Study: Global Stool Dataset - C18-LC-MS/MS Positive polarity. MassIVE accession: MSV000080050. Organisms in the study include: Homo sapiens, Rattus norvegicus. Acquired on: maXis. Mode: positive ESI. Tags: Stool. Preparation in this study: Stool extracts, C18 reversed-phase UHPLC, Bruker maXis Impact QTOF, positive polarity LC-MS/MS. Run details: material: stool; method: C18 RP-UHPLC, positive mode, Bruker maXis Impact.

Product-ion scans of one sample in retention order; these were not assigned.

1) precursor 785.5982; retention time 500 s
195.1383 7
215.1796 8
243.2112 7
321.2577 8
339.2694 27
340.2722 7
357.2836 100
358.2840 81
359.2859 10
375.2899 11

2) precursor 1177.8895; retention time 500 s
339.2690 26
357.2831 100
358.2845 88
359.2861 13
375.2912 71
376.2937 19
393.2999 8
767.5834 10
785.5969 31
786.5990 26

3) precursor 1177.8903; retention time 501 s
339.2690 29
357.2832 100
358.2846 88
359.2858 15
375.2912 77
376.2933 20
393.3003 9
767.5839 10
785.5964 33
786.5994 27

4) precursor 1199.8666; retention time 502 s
415.2830 100
416.2863 24
417.2889 3
433.2921 10
434.2955 3
807.5746 12
808.5775 6

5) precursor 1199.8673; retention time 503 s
415.2827 100
416.2856 24
417.2881 4
433.2928 10
434.2946 3
807.5742 13
808.5779 7

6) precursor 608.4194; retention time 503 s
339.2675 6
357.2783 100
358.2810 33
413.2349 7
429.2333 7
431.2470 33
447.2408 11
449.2561 44
450.2585 15
467.2683 16

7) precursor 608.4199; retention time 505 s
357.2770 100
358.2813 27
413.2326 12
429.2258 8
431.2451 36
432.2502 11
447.2391 16
449.2565 36
450.2602 11
467.2657 11

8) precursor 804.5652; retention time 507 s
357.2788 17
358.2812 6
413.2657 22
414.2679 7
415.2821 100
416.2845 16
433.2920 13
608.4219 2

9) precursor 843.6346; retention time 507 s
287.2012 3
357.2780 17
358.2811 5
379.2995 4
397.3103 100
398.3133 28
399.3164 4
415.3203 60
416.3239 20
417.3257 3

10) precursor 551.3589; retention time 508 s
126.0909 3
136.1122 22
137.1140 4
180.1020 100
181.1046 15
259.1797 20
260.1822 5
301.1900 4
305.1849 4
426.2756 6

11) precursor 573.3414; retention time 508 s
148.0723 23
202.0841 78
281.1583 21
282.1645 20
315.1672 100
327.1678 46
373.2234 20
374.2329 17
571.2935 16
573.3448 40

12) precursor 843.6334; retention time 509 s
213.1628 3
287.2018 4
357.2786 18
358.2817 5
397.3098 100
398.3138 30
399.3157 5
415.3204 60
416.3227 18
417.3273 3

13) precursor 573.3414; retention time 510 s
148.0736 32
202.0843 98
315.1667 100
327.1674 74
355.2118 23
373.2267 44
473.3283 37
557.3833 23
570.4340 32
571.4443 31

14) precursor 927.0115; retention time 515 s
171.1104 24
274.0853 26
371.1374 63
456.2260 26
473.3216 32
474.3229 23
484.2204 100
485.2237 27
583.2901 75
724.3458 32

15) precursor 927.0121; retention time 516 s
272.1230 24
274.0831 32
343.1458 27
371.1363 97
453.3440 24
484.2229 100
576.3361 24
583.2965 59
597.2938 23
723.3406 30

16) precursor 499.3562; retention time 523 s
119.0883 10
159.1232 13
161.1321 9
175.1122 12
191.1418 14
201.1618 10
481.3399 14
483.3210 10
497.3398 10
499.3532 100

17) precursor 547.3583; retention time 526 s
151.1098 14
159.1175 14
167.0688 15
168.0989 18
223.1735 14
263.1657 14
527.3256 16
545.3455 31
545.4031 18
547.3554 100

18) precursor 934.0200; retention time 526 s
171.1120 22
211.1458 22
274.0863 24
371.1372 95
456.2267 27
484.2231 100
485.2223 39
597.3065 50
598.3053 26
737.3668 28

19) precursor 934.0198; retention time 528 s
171.1131 21
242.1481 18
260.1601 26
343.1456 17
371.1374 81
456.2236 35
484.2211 100
485.2247 31
597.3048 43
826.4066 19

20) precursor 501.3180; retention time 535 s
131.0829 26
147.1172 28
173.0926 26
187.1480 27
189.1272 25
189.1711 25
215.1386 31
499.3026 25
499.3745 52
501.3150 100

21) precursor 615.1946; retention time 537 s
471.1520 29
543.1732 69
548.2368 37
549.2419 28
569.1810 34
573.1609 30
587.1962 55
588.2009 39
589.1946 55
615.1958 100

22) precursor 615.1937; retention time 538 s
499.1417 22
543.1719 47
544.1770 30
545.1699 22
547.1732 22
548.2413 23
549.2394 25
571.1586 23
587.1951 45
615.1920 100

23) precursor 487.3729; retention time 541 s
120.0999 9
147.1152 17
149.0901 9
152.9970 9
159.1126 10
168.1174 9
217.1255 10
467.3210 13
485.3280 13
487.3724 100

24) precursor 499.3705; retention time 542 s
109.1000 34
111.0420 39
137.0985 39
149.1294 36
175.1092 36
184.0732 41
221.1510 35
319.1956 34
497.3484 40
499.3749 100

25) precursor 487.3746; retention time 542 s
110.0590 9
135.1165 11
147.1165 8
155.0867 8
173.1274 8
187.1451 12
215.1784 8
444.2428 9
485.2796 8
487.3737 100

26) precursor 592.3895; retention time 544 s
157.1015 13
158.0822 12
180.1030 15
199.1201 23
217.1295 100
218.1361 17
301.1538 32
344.1683 12
470.2579 16
592.3863 87

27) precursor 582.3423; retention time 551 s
118.0861 6
162.0550 100
163.0569 18
190.0494 49
191.0520 19
208.0598 72
209.0625 10
262.1901 5
357.2762 14
358.2811 8

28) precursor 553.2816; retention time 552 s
173.1061 10
175.1204 7
379.1663 10
452.2326 21
453.2458 8
492.2643 7
509.2888 9
525.2824 10
538.2484 7
553.2805 100

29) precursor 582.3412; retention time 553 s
135.0793 7
146.0605 7
152.0694 6
162.0546 100
163.0595 11
163.1444 6
190.0497 26
208.0596 58
357.2792 14
358.2860 6

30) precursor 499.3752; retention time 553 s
134.1052 8
184.0729 21
185.1321 12
249.1722 10
415.3185 19
469.3680 19
470.3707 9
496.3362 9
497.3409 11
499.3738 100
